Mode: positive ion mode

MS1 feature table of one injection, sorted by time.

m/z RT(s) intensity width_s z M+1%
239.636 388 2.1e4 5 - -
497.250 388 1.9e4 4 - -
526.896 388 1.3e4 2 - -
435.219 388 1.2e4 5 - -
939.568 388 1.0e4 3 1 55
715.890 388 7.6e3 3 2 86
590.329 388 6.7e3 10 1 36
894.489 388 6.0e3 3 1 47
912.493 388 6.0e3 2 - -
288.642 388 5.8e3 1 - -
397.268 388 5.8e3 3 - -
961.580 388 3.8e3 4 - -
184.072 388 2.2e4 5 - -
542.329 388 1.3e4 3 - -
715.898 388 9.2e3 4 2 71
802.000 388 7.5e3 3 2 91
738.943 388 5.9e3 3 2 70
771.456 388 5.4e3 5 2 63
159.946 388 4.9e3 6 - -
524.157 388 3.0e4 3 - -
625.454 388 2.7e4 3 1 32
998.589 388 2.6e4 2 1 35
736.914 388 1.6e4 3 2 77
477.777 388 1.1e4 3 - -
442.313 388 9.2e3 4 - -
533.841 388 8.6e3 4 - -
981.612 388 7.6e3 2 1 76
759.972 388 6.8e3 3 1 41
271.650 388 6.5e3 6 - -
290.151 388 5.4e3 2 - -
550.314 388 4.8e3 4 2 50
373.869 388 4.4e3 3 3 82
935.504 388 3.9e3 3 - -
934.533 388 3.8e3 3 2 90
230.635 389 1.4e4 3 2 36
508.285 389 1.4e4 3 1 51
395.254 389 1.3e4 4 - -
449.783 389 1.2e4 4 1 24
442.535 389 1.2e4 2 - -
521.830 389 6.9e3 3 - -
415.192 389 6.1e3 4 - -
290.639 389 6.0e3 5 - -
956.056 389 5.9e3 3 1 36
931.498 389 5.8e3 3 1 55
709.953 389 5.5e3 3 - -
998.087 389 5.1e3 3 1 46
240.622 389 4.8e3 2 - -
499.530 389 4.6e3 3 - -
506.782 389 4.0e3 4 - -
710.966 389 3.8e3 2 - -
491.310 389 3.3e4 4 2 65
251.149 389 1.4e4 3 - -
230.638 389 1.4e4 5 2 36
441.047 389 1.2e4 2 - -
897.556 389 1.1e4 3 1 56
694.892 389 1.0e4 3 2 62
507.287 389 7.8e3 4 - -
728.932 389 7.8e3 3 2 83
660.530 389 7.5e3 3 1 39
770.961 389 7.0e3 3 1 48
852.479 389 6.1e3 3 1 42
345.167 389 4.3e3 5 2 43
914.033 389 4.1e3 2 - -
482.584 389 3.0e4 2 - -
364.260 389 2.7e4 4 1 21
474.228 389 2.2e4 4 - -
476.748 389 1.3e4 4 - -
494.217 389 1.3e4 4 1 29
460.500 389 1.2e4 3 - -
479.800 389 1.1e4 4 - -
468.763 389 6.3e3 3 2 42
871.488 389 5.0e3 3 1 42
451.211 390 9.5e3 5 - -
247.630 390 9.4e3 3 - -
471.327 390 6.0e3 8 - -
787.601 390 4.6e3 19 - -
399.230 390 4.4e3 3 - -
522.250 390 2.0e4 5 - -
506.276 390 1.4e4 6 - -
539.239 390 9.0e3 4 - -
788.616 390 4.2e3 8 - -
530.324 390 2.3e4 3 1 27
321.211 391 1.4e4 1 - -
548.371 391 2.7e4 3 - -
566.326 391 5.3e3 2 - -
305.662 391 2.6e4 3 2 29
327.289 391 1.2e4 4 1 27
570.353 391 9.5e3 3 - -
533.386 391 8.7e3 5 - -
564.298 391 7.4e3 4 - -
998.570 391 5.1e3 3 - -
267.645 391 4.3e3 2 - -
787.608 391 4.2e3 3 - -
293.660 391 4.1e3 3 - -
780.553 391 3.9e3 4 - -
445.335 391 3.8e3 21 - -
251.645 392 1.3e4 3 2 43
610.326 392 5.0e3 3 - -
480.705 392 2.0e4 2 - -
480.817 392 7.5e3 2 - -
